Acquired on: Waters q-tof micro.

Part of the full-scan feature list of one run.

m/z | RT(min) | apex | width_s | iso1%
906.753 | 7.90 | 2.3e3 | 2 | -
708.510 | 7.90 | 1.5e3 | 10 | -
1002.837 | 7.90 | 2.0e3 | 2 | -
892.742 | 7.90 | 1.6e3 | 6 | -
604.536 | 7.90 | 1.6e3 | 4 | -
863.773 | 7.90 | 1.4e3 | 2 | -
367.333 | 7.90 | 1.3e3 | 2 | -
811.708 | 7.90 | 1.5e3 | 2 | 52
1077.918 | 7.90 | 1.3e3 | 2 | 88
780.743 | 7.91 | 2.1e3 | 2 | 59
807.764 | 7.91 | 2.1e3 | 3 | -
893.700 | 7.91 | 9.0e3 | 2 | 66
722.510 | 7.91 | 1.9e3 | 11 | -
716.629 | 7.91 | 1.7e3 | 3 | 49
937.798 | 7.91 | 1.5e3 | 2 | -
832.772 | 7.91 | 1.4e3 | 4 | 80
877.726 | 7.91 | 1.1e4 | 2 | 63
878.726 | 7.91 | 5.9e3 | 3 | -
897.707 | 7.91 | 2.5e3 | 1 | -
891.738 | 7.91 | 2.3e3 | 4 | -
958.818 | 7.92 | 8.1e3 | 3 | 63
567.511 | 7.92 | 1.6e3 | 2 | -
982.802 | 7.92 | 1.7e3 | 3 | -
1002.848 | 7.93 | 2.6e3 | 4 | 79
897.719 | 7.93 | 6.1e3 | 9 | -
907.732 | 7.94 | 1.8e3 | 3 | -
882.741 | 7.94 | 1.8e3 | 5 | -
1051.911 | 7.95 | 2.4e3 | 3 | 76
930.833 | 7.95 | 2.4e3 | 2 | -
967.834 | 7.95 | 1.9e3 | 2 | -
604.533 | 7.95 | 1.4e3 | 3 | -
881.749 | 7.95 | 9.3e3 | 6 | -
912.802 | 7.95 | 5.9e3 | 5 | -
882.787 | 7.95 | 3.1e3 | 2 | -
905.838 | 7.95 | 1.9e3 | 2 | -
697.591 | 7.96 | 1.8e3 | 1 | -
956.761 | 7.96 | 1.4e3 | 2 | -
931.822 | 7.96 | 1.3e3 | 3 | -
371.353 | 7.96 | 1.3e3 | 2 | -
964.835 | 7.96 | 1.6e3 | 4 | -
640.611 | 7.96 | 1.6e3 | 2 | -
883.792 | 7.96 | 1.5e3 | 2 | 72
861.789 | 7.97 | 1.4e3 | 1 | -
577.519 | 7.97 | 3.9e3 | 8 | 45
956.791 | 7.97 | 1.9e3 | 3 | 53
671.575 | 7.98 | 2.4e3 | 3 | 50
908.787 | 7.98 | 1.9e3 | 2 | -
550.488 | 7.98 | 1.7e3 | 2 | -
161.133 | 7.98 | 1.6e3 | 2 | -
666.618 | 7.98 | 3.5e3 | 2 | 56
938.815 | 7.98 | 3.2e3 | 8 | -
549.488 | 7.98 | 2.8e3 | 3 | -
523.473 | 7.98 | 2.1e3 | 3 | -
882.765 | 7.99 | 3.5e3 | 3 | -
930.846 | 7.99 | 2.6e3 | 4 | -
1024.873 | 7.99 | 2.0e3 | 1 | 90
790.573 | 7.99 | 1.6e3 | 2 | -
857.766 | 7.99 | 1.5e3 | 4 | -
903.728 | 7.99 | 1.5e3 | 3 | -
960.832 | 7.99 | 1.4e3 | 3 | -
998.849 | 7.99 | 2.6e3 | 4 | 80
898.714 | 7.99 | 1.9e3 | 8 | -
846.685 | 7.99 | 1.5e3 | 2 | -
837.766 | 8.00 | 6.1e3 | 2 | 56
817.670 | 8.00 | 5.9e3 | 2 | 59
955.759 | 8.00 | 1.6e3 | 1 | -
872.700 | 8.00 | 2.2e3 | 2 | -
1002.846 | 8.00 | 2.1e3 | 2 | -
918.813 | 8.00 | 1.5e3 | 4 | -
981.780 | 8.00 | 1.4e3 | 4 | 93
1024.858 | 8.01 | 1.6e3 | 3 | -
856.730 | 8.01 | 1.6e3 | 4 | -
886.807 | 8.01 | 1.5e3 | 1 | -
976.832 | 8.01 | 5.9e3 | 11 | -
933.776 | 8.01 | 3.3e3 | 2 | -
692.634 | 8.01 | 5.0e3 | 3 | 48
697.585 | 8.01 | 1.8e3 | 3 | 61
102.128 | 8.02 | 2.5e3 | 27 | -
722.510 | 8.02 | 1.6e3 | 4 | -
996.871 | 8.02 | 1.4e3 | 2 | -
991.840 | 8.02 | 2.3e3 | 4 | -
979.834 | 8.02 | 1.9e3 | 2 | -
939.813 | 8.03 | 1.8e3 | 1 | -
941.827 | 8.03 | 1.1e4 | 8 | 65
852.779 | 8.03 | 1.8e3 | 2 | -
955.772 | 8.03 | 5.3e3 | 3 | 64
971.745 | 8.03 | 3.4e3 | 3 | 79
933.794 | 8.03 | 2.5e3 | 3 | -
992.844 | 8.03 | 1.7e3 | 3 | -
790.569 | 8.03 | 1.7e3 | 3 | -
969.844 | 8.03 | 1.4e3 | 3 | -
917.756 | 8.04 | 1.5e3 | 1 | -
943.831 | 8.04 | 3.2e3 | 7 | -
708.510 | 8.04 | 1.7e3 | 10 | 46
970.852 | 8.05 | 3.1e3 | 3 | 57
971.875 | 8.05 | 1.9e3 | 2 | -
882.762 | 8.05 | 1.7e3 | 2 | -
929.753 | 8.05 | 3.7e3 | 2 | 57
811.735 | 8.05 | 1.7e3 | 2 | -
979.874 | 8.05 | 2.0e3 | 1 | -
911.736 | 8.05 | 1.8e3 | 6 | -
966.831 | 8.05 | 1.6e3 | 2 | -
945.729 | 8.06 | 3.8e3 | 2 | 69
878.790 | 8.06 | 1.9e3 | 1 | -
976.761 | 8.06 | 1.3e3 | 2 | -
885.732 | 8.06 | 1.3e3 | 1 | -
718.650 | 8.06 | 7.3e3 | 3 | 58
993.859 | 8.06 | 4.9e3 | 7 | 69
994.842 | 8.06 | 1.9e3 | 2 | -
739.573 | 8.06 | 1.5e3 | 3 | -
898.742 | 8.06 | 1.4e3 | 1 | -
957.788 | 8.06 | 9.7e3 | 7 | 77
723.605 | 8.06 | 2.7e3 | 2 | 60
973.762 | 8.07 | 9.0e3 | 7 | -
960.829 | 8.07 | 1.9e3 | 2 | -
507.476 | 8.07 | 1.7e3 | 2 | 26
933.780 | 8.07 | 5.7e3 | 3 | -
894.760 | 8.07 | 4.3e3 | 6 | -
975.764 | 8.07 | 2.2e3 | 3 | -
884.726 | 8.08 | 3.1e3 | 2 | -
959.793 | 8.08 | 2.9e3 | 7 | 35
780.742 | 8.08 | 2.7e3 | 3 | 46
934.798 | 8.08 | 2.0e3 | 2 | -
785.706 | 8.08 | 1.9e3 | 3 | -
950.743 | 8.08 | 1.4e3 | 2 | 50
967.843 | 8.08 | 9.8e3 | 5 | 71
980.858 | 8.08 | 3.7e3 | 5 | -
785.694 | 8.08 | 2.3e3 | 2 | 40
956.848 | 8.08 | 1.9e3 | 3 | -
816.716 | 8.08 | 1.5e3 | 2 | -
909.734 | 8.08 | 5.4e3 | 6 | 56
935.748 | 8.08 | 1.7e3 | 2 | 60
999.766 | 8.08 | 1.5e3 | 2 | -
481.461 | 8.09 | 2.9e3 | 2 | 49
893.757 | 8.09 | 5.9e3 | 6 | -
917.832 | 8.09 | 1.7e3 | 4 | -
934.824 | 8.09 | 1.7e3 | 4 | 69
806.764 | 8.09 | 1.3e3 | 3 | -
979.849 | 8.10 | 6.2e3 | 7 | -
983.806 | 8.10 | 2.6e3 | 8 | 71
759.682 | 8.10 | 2.0e3 | 3 | -
754.726 | 8.10 | 1.7e3 | 3 | 48
978.846 | 8.10 | 6.1e3 | 8 | -
865.794 | 8.10 | 2.7e3 | 4 | 22
883.716 | 8.10 | 9.7e3 | 4 | 56
744.668 | 8.10 | 2.5e3 | 2 | 44
857.701 | 8.11 | 6.2e3 | 4 | 59
999.777 | 8.11 | 2.3e3 | 5 | -
722.516 | 8.11 | 1.6e3 | 6 | -
1038.884 | 8.12 | 1.0e4 | 3 | 73
841.725 | 8.12 | 9.3e3 | 3 | 53
914.812 | 8.12 | 6.0e3 | 5 | -
722.508 | 8.12 | 1.5e3 | 7 | -
102.134 | 8.12 | 1.4e3 | 2 | -
810.754 | 8.13 | 9.8e3 | 3 | 60
831.687 | 8.13 | 3.1e3 | 3 | 47
981.863 | 8.13 | 2.7e3 | 3 | -
815.712 | 8.13 | 3.8e3 | 3 | 52
929.736 | 8.13 | 2.4e3 | 4 | -
974.764 | 8.13 | 5.9e3 | 7 | 45
326.376 | 8.13 | 1.4e3 | 3 | -
887.746 | 8.14 | 2.6e3 | 3 | -
883.801 | 8.14 | 2.1e3 | 1 | -
910.821 | 8.14 | 1.9e3 | 3 | -
908.804 | 8.14 | 5.3e3 | 4 | 68
816.705 | 8.14 | 1.7e3 | 1 | -
1005.867 | 8.14 | 1.7e3 | 3 | -
935.833 | 8.14 | 1.7e3 | 2 | -
903.720 | 8.15 | 2.7e3 | 3 | 62
984.807 | 8.15 | 1.6e3 | 2 | -
824.764 | 8.15 | 1.6e3 | 3 | -
857.682 | 8.15 | 1.4e3 | 2 | -
865.782 | 8.15 | 1.6e3 | 4 | -
1000.776 | 8.15 | 1.4e3 | 6 | 58
940.831 | 8.16 | 3.6e3 | 7 | -
961.758 | 8.16 | 1.9e3 | 1 | -
945.805 | 8.16 | 1.9e3 | 2 | -
919.773 | 8.16 | 2.6e3 | 6 | 53
839.752 | 8.17 | 2.4e3 | 2 | -
920.787 | 8.17 | 1.8e3 | 3 | 37
914.818 | 8.17 | 6.5e3 | 4 | -
834.788 | 8.17 | 4.1e3 | 3 | 54
934.781 | 8.17 | 1.6e3 | 1 | -
961.775 | 8.17 | 1.5e3 | 1 | -
986.831 | 8.17 | 1.4e3 | 4 | -
885.805 | 8.18 | 1.7e3 | 2 | -
1079.937 | 8.18 | 1.6e3 | 4 | -
708.508 | 8.18 | 1.6e3 | 5 | 42
288.923 | 8.18 | 1.3e3 | 5 | -
935.750 | 8.18 | 2.6e3 | 1 | 69
874.777 | 8.18 | 1.6e3 | 1 | -
808.774 | 8.18 | 3.7e3 | 2 | 65
986.853 | 8.18 | 1.7e3 | 3 | 80
966.846 | 8.18 | 1.7e3 | 6 | -
326.377 | 8.18 | 1.3e3 | 17 | 29
856.758 | 8.19 | 2.0e3 | 1 | -
959.882 | 8.19 | 1.4e3 | 4 | -
910.809 | 8.20 | 5.3e3 | 2 | -
1004.862 | 8.20 | 1.7e3 | 8 | -
1054.929 | 8.20 | 1.7e3 | 1 | 37
